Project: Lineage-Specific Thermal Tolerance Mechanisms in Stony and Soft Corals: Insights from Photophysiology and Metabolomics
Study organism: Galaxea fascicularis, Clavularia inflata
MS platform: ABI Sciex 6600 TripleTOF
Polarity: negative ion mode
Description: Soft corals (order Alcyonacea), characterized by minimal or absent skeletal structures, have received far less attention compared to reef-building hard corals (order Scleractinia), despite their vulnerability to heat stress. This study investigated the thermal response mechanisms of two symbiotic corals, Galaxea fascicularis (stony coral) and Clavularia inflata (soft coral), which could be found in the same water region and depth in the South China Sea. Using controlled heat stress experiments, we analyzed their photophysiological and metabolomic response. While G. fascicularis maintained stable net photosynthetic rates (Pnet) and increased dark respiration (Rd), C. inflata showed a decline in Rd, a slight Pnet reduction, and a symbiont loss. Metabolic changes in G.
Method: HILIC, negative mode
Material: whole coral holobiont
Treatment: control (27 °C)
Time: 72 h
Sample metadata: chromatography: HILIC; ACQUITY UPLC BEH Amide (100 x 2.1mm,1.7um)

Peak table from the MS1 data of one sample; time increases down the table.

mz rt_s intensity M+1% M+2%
797.554 116 3.0e3 - -
935.569 116 3.0e3 - -
312.108 116 2.6e3 - -
344.143 116 2.5e3 - -
293.175 116 2.4e3 - -
415.205 116 2.3e3 - -
364.080 116 2.2e3 - -
318.081 116 2.2e3 - -
1017.574 117 1.9e4 - -
617.355 117 1.9e4 37 -
991.561 117 1.6e4 57 -
267.124 117 1.0e4 - -
383.108 117 7.6e3 - -
281.080 117 6.3e3 - -
155.074 117 6.0e3 - -
344.088 117 5.1e3 - -
969.561 117 4.8e3 - -
214.034 117 4.4e3 - -
605.353 117 4.1e3 - -
304.068 117 4.1e3 - -
310.115 117 3.4e3 - -
199.170 117 3.0e3 - -
907.542 117 3.0e3 - -
313.103 117 2.4e3 - -
202.071 118 2.6e4 - -
157.123 118 1.1e4 - -
242.175 118 4.7e3 - -
503.323 119 1.6e4 35 -
171.138 119 4.8e3 - -
143.107 119 3.5e3 - -
428.120 119 2.9e3 - -
316.068 119 2.6e3 - -
411.235 119 2.0e3 - -
183.102 119 1.9e3 - -
342.126 119 2.3e4 26 -
94.981 119 2.0e4 - -
280.079 119 2.0e4 - -
166.018 119 1.6e4 - -
76.970 119 1.4e4 - -
804.606 119 1.1e4 - -
462.297 119 1.1e4 - -
802.585 119 9.6e3 - -
816.571 119 8.4e3 - -
842.630 119 7.7e3 46 -
485.176 119 7.7e3 28 -
237.051 119 5.7e3 - -
967.518 119 5.5e3 - -
800.569 119 5.4e3 - -
806.588 119 5.0e3 74 -
239.064 119 4.8e3 - -
840.608 119 4.5e3 - -
844.608 119 4.5e3 - -
208.048 119 3.9e3 - -
235.071 119 3.8e3 - -
249.759 119 3.6e3 - -
623.353 119 3.5e3 - -
794.549 119 3.5e3 - -
793.537 119 3.2e3 - -
260.077 119 3.1e3 - -
772.518 119 2.8e3 - -
194.039 119 2.7e3 - -
394.124 119 2.6e3 - -
567.140 119 2.6e3 - -
433.130 119 2.6e3 - -
673.493 119 2.5e3 - -
834.592 119 2.4e3 - -
137.060 119 2.1e3 - -
109.077 119 2.1e3 - -
466.316 119 2.1e3 - -
278.105 119 1.9e3 - -
492.308 120 2.5e4 28 -
525.271 120 1.9e4 33 62
193.028 120 1.7e4 - -
667.203 120 1.5e4 58 35
527.208 120 9.2e3 40 -
818.586 120 8.8e3 - -
607.182 120 8.4e3 56 -
317.078 120 3.8e3 - -
284.267 120 3.2e3 - -
289.180 120 2.8e3 - -
792.251 120 2.6e3 - -
697.354 120 2.6e3 - -
580.259 120 2.5e3 - -
285.068 120 2.5e3 - -
289.079 120 2.5e3 - -
324.119 120 2.3e3 - -
450.295 120 2.2e3 - -
119.017 120 2.2e3 - -
151.049 120 2.1e3 - -
154.947 120 2.0e3 - -
126.056 121 2.1e4 - -
153.066 121 2.3e4 9 -
310.137 121 7.5e3 - -
1019.548 121 7.0e3 - -
968.526 121 3.7e3 - -
294.133 121 3.5e3 - -
716.291 121 3.4e3 - -
415.098 121 3.4e3 - -
581.254 121 2.7e3 - -
841.614 121 2.6e3 - -
299.070 122 1.0e4 24 -
307.190 122 7.8e3 21 -
490.292 122 6.4e3 - -
577.318 122 5.6e3 - -
132.082 122 4.1e3 - -
558.137 122 4.0e3 - -
176.071 122 4.0e3 - -
380.107 122 3.7e3 - -
528.271 122 3.7e3 - -
878.616 122 2.9e3 - -
586.248 122 2.7e3 - -
656.581 122 2.6e3 - -
744.483 122 2.4e3 - -
774.532 122 2.0e3 - -
326.081 123 1.3e4 23 -
685.492 123 9.4e3 38 -
512.135 123 3.6e3 - -
554.275 123 3.3e3 - -
183.012 123 3.3e3 - -
637.327 123 8.0e3 35 -
235.003 123 7.7e3 - -
446.104 123 4.5e3 - -
453.095 123 4.0e3 - -
366.047 123 3.1e3 - -
438.157 123 2.8e3 - -
452.081 123 2.6e3 - -
267.995 123 2.5e3 - -
348.038 123 2.4e3 - -
285.207 123 2.3e3 - -
551.282 123 1.9e3 - -
174.003 124 8.6e3 - -
232.028 124 8.3e3 - -
147.030 124 5.6e3 - -
971.538 124 5.2e3 54 -
340.106 124 4.7e3 - -
215.041 124 4.2e3 - -
233.028 124 4.0e3 - -
140.010 124 3.6e3 - -
556.122 124 3.6e3 - -
236.993 124 3.4e3 - -
518.034 124 3.3e3 - -
287.074 124 2.7e3 - -
207.984 124 2.7e3 - -
714.279 124 2.7e3 - -
241.025 124 2.5e3 - -
362.071 124 2.2e3 - -
288.120 124 2.2e3 - -
254.011 124 2.2e3 - -
190.018 124 1.8e3 - -
157.991 125 3.3e4 6 -
464.278 125 2.4e4 34 20
240.018 125 1.6e4 - -
79.957 125 1.6e4 - -
175.024 125 7.5e3 - -
328.102 125 4.7e3 - -
361.070 125 3.5e3 - -
364.036 125 3.0e3 - -
530.144 125 2.8e3 - -
399.049 125 2.4e3 - -
447.106 125 9.4e3 26 -
333.091 125 8.7e3 26 -
833.574 125 6.9e3 - -
155.081 125 6.3e3 - -
609.296 125 6.0e3 50 -
289.031 125 4.8e3 - -
331.110 125 4.5e3 - -
588.265 125 4.4e3 - -
295.099 125 4.4e3 - -
498.119 125 4.0e3 - -
729.302 125 3.9e3 - -
540.138 125 3.9e3 - -
350.055 125 3.7e3 - -
561.245 125 3.7e3 - -
924.564 125 3.5e3 85 -
862.608 125 3.1e3 - -
482.148 125 2.8e3 - -
284.123 125 2.8e3 - -
288.124 125 2.8e3 - -
474.160 125 2.7e3 - -
539.248 125 2.7e3 - -
547.237 125 2.6e3 - -
254.074 125 2.5e3 - -
416.127 125 2.4e3 - -
385.013 125 2.3e3 - -
183.047 125 2.2e3 - -
508.301 125 2.2e3 - -
846.608 125 2.1e3 - -
698.282 125 2.0e3 - -
550.245 125 2.0e3 - -
680.513 126 2.4e4 45 -
322.100 126 1.9e4 31 -
282.122 126 1.2e4 26 -
312.071 126 8.5e3 - -
323.098 126 5.7e3 - -
528.280 126 4.4e3 - -
585.291 126 3.8e3 - -
334.095 126 3.2e3 - -
478.294 126 2.8e3 - -
173.008 127 1.2e4 - -
273.117 127 7.5e3 26 -
